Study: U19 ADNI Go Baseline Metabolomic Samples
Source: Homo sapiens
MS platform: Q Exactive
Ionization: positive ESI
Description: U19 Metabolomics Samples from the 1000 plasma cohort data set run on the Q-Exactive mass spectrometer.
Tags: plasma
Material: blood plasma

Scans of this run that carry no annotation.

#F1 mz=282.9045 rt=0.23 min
62.9824|5;
80.9483|100;
82.9454|20;
90.9770|21;
96.9221|50;
98.9191|36;
104.9925|36;
120.0032|13;
148.9642|10;
150.0773|36;
158.9963|9;
162.9506|9;
163.9751|11;
164.0292|34;
165.9908|7;
191.0765|6;
216.9225|12;
226.0446|11

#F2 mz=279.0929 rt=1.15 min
80.9483|20;
82.9454|6;
88.0398|5;
90.9771|5;
110.0151|2;
120.0809|13;
148.1501|2;
149.0234|7;
158.1323|2;
164.9205|11;
166.0861|11;
171.1931|2;
200.0708|4;
219.0568|26;
220.0593|3;
235.1066|4;
279.0929|100

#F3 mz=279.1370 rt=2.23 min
55.0326|7;
68.0371|8;
72.8779|8;
74.0970|22;
82.0906|9;
107.8863|10;
125.9362|9;
138.9861|9;
139.1557|9;
149.0233|25;
169.9819|9;
179.1137|9;
193.8648|12;
219.0565|100;
267.7106|11

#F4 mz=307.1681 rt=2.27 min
74.0970|100;
181.0171|7;
199.0271|10;
262.9892|14;
281.0001|8

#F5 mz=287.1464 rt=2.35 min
66.9838|4;
67.0844|5;
80.0220|4;
80.0250|4;
80.9481|6;
82.1144|4;
82.9454|13;
90.9770|81;
93.0705|5;
162.8959|5;
171.0528|6;
172.1288|5;
220.9345|23;
226.8915|5;
287.1459|100

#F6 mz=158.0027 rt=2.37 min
55.9351|36;
72.0813|9;
72.9377|14;
78.9975|16;
88.9688|8;
90.9481|16;
90.9770|14;
97.0079|39;
106.9921|84;
107.9507|9;
113.9638|62;
125.0025|100;
125.9610|9;
128.9507|48;
131.9742|22;
135.9452|25;
146.9611|18;
153.9557|9

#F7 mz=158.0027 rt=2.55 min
55.9351|33;
72.0813|13;
72.9377|14;
78.9975|15;
88.9688|9;
90.9481|9;
90.9770|21;
97.0079|41;
98.0967|6;
106.9921|78;
107.9505|10;
113.9638|57;
125.0025|100;
128.9507|46;
131.9741|22;
135.9452|23;
146.9613|17;
153.9557|8

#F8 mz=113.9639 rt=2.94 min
55.0550|16;
55.9351|4;
58.0660|15;
68.0502|6;
69.0706|5;
70.0658|55;
71.0297|49;
72.0286|9;
72.0814|100;
72.9378|49;
74.0970|17;
80.0350|15;
85.0766|11;
86.0845|9;
90.9481|20;
96.0812|69;
97.0844|8;
113.9638|7

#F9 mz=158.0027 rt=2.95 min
55.9351|28;
72.0814|13;
72.9377|12;
78.9977|14;
88.9689|7;
90.9480|12;
90.9771|31;
97.0079|49;
98.0967|12;
106.9922|94;
107.9507|8;
113.9639|48;
125.0025|100;
128.9508|38;
131.9742|20;
135.9453|21;
146.9612|14;
153.9559|6

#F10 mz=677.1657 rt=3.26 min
55.0550|5;
62.9824|8;
66.0189|5;
84.9284|6;
104.9926|21;
109.8445|5;
118.9716|100;
144.9871|13;
178.9925|30;
325.1016|78;
326.1049|13;
367.1130|35;
482.8765|7;
486.1540|6;
501.1334|19;
561.0994|9

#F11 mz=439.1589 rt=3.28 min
55.0549|11;
83.0860|24;
90.9769|12;
158.9639|5;
175.1114|6;
180.0806|6;
192.0806|11;
206.0834|5;
207.0914|100;
208.0948|11;
235.0979|10;
385.1770|6

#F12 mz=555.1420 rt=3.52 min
80.9484|4;
104.9925|5;
116.9926|5;
221.0030|13;
311.1225|100;
312.1257|20

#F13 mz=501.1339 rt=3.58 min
62.9824|7;
104.9926|22;
116.9924|11;
159.0027|7;
221.0032|9;
325.1017|100;
326.1050|21;
411.2890|6;
501.1333|12

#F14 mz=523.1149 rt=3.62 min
89.0602|5;
118.9714|4;
325.1014|5;
347.0835|100;
348.0876|23;
367.1121|17;
368.1143|6;
465.9515|4;
493.0132|4

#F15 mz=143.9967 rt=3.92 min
58.0658|5;
62.9297|6;
72.0814|18;
84.9601|36;
100.1124|100;
102.9705|7;
103.9558|10;
114.1153|28;
120.0236|8;
121.9662|35

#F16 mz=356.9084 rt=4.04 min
58.0289|4;
74.0970|5;
80.9484|15;
90.9770|100;
96.9219|6;
140.1203|4;
156.9637|6;
220.9341|70;
225.9562|4;
228.0081|5;
231.0965|9;
232.9292|5;
247.9099|5;
269.0300|5;
288.9214|30;
305.1739|5

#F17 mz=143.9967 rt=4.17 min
58.0658|4;
62.9297|7;
72.0813|20;
84.9601|34;
100.1124|100;
102.9705|7;
103.9558|14;
114.1153|21;
120.0237|8;
121.9662|63

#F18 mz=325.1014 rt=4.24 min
58.0607|1;
59.0252|1;
89.9035|1;
91.8854|2;
147.1169|1;
153.0285|1;
165.8464|1;
236.2756|1;
246.1712|1;
325.1017|100

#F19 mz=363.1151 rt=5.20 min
80.9483|27;
82.9454|8;
90.9770|100;
158.9638|36;
226.9511|12;
295.1274|51;
296.1306|8

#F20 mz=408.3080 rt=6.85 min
81.0190|100;
89.0602|13;
90.9771|13;
94.0267|27;
108.0424|9;
133.0858|9;
136.0730|11;
150.0889|15;
164.1046|7;
178.1202|7;
192.1362|8;
195.1222|10;
206.1519|11;
221.1747|19;
236.1617|9;
250.1774|78;
251.1813|17;
266.1727|24

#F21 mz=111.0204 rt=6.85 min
70.0293|4;
77.9993|8;
83.0610|5;
87.0045|100;
88.0047|82;
89.0024|38;
96.0097|9;
97.0099|64;
98.0076|27;
106.0150|5;
107.0128|5

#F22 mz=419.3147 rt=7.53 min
57.0706|33;
71.0861|67;
72.0894|4;
75.9781|4;
85.1017|30;
149.0232|100;
150.0266|9;
191.7957|5;
211.7677|4;
321.1594|10;
356.3660|5

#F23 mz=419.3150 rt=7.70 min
57.0706|28;
71.0861|52;
85.1016|30;
149.0231|100;
150.0265|10

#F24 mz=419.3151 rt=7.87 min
57.0706|33;
71.0861|63;
85.1016|36;
149.0232|100;
150.0264|9

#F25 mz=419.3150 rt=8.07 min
57.0706|29;
71.0470|4;
71.0861|72;
85.1016|45;
149.0232|100;
150.0267|10;
167.0332|5;
250.1916|4;
365.8774|4;
370.8664|4;
371.9727|5

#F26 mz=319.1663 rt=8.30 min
90.9771|7;
182.8941|3;
184.8888|71;
252.8761|8;
319.1662|100

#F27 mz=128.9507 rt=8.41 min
77.9992|7;
86.0068|7;
87.0045|100;
96.0097|12;
113.9638|63

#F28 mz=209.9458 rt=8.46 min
60.0814|8;
64.0164|17;
80.9483|25;
84.9602|100;
85.9634|11;
86.9645|9;
88.9531|19;
102.9705|17;
118.0350|17;
120.9807|8;
125.9863|12;
143.9966|26;
145.0000|17;
146.0296|92;
147.0304|12;
147.9898|9;
151.0389|14;
164.0401|12

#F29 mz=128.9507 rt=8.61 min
77.9992|8;
86.0068|6;
87.0044|100;
96.0096|12;
111.9685|5;
113.9638|68

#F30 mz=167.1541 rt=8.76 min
84.9602|100;
102.9706|20;
120.9809|8;
125.9863|4;
143.9966|6;
146.0298|6;
167.1541|17

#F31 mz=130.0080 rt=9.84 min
71.9299|21;
72.9377|39;
78.9976|21;
84.0449|28;
84.0813|22;
87.0045|100;
88.9530|10;
89.9403|25;
90.9481|18;
96.0098|15;
97.0079|99;
102.0222|8;
107.0012|9;
107.9506|50;
111.9685|11;
113.9638|99;
120.0237|22;
125.9611|38
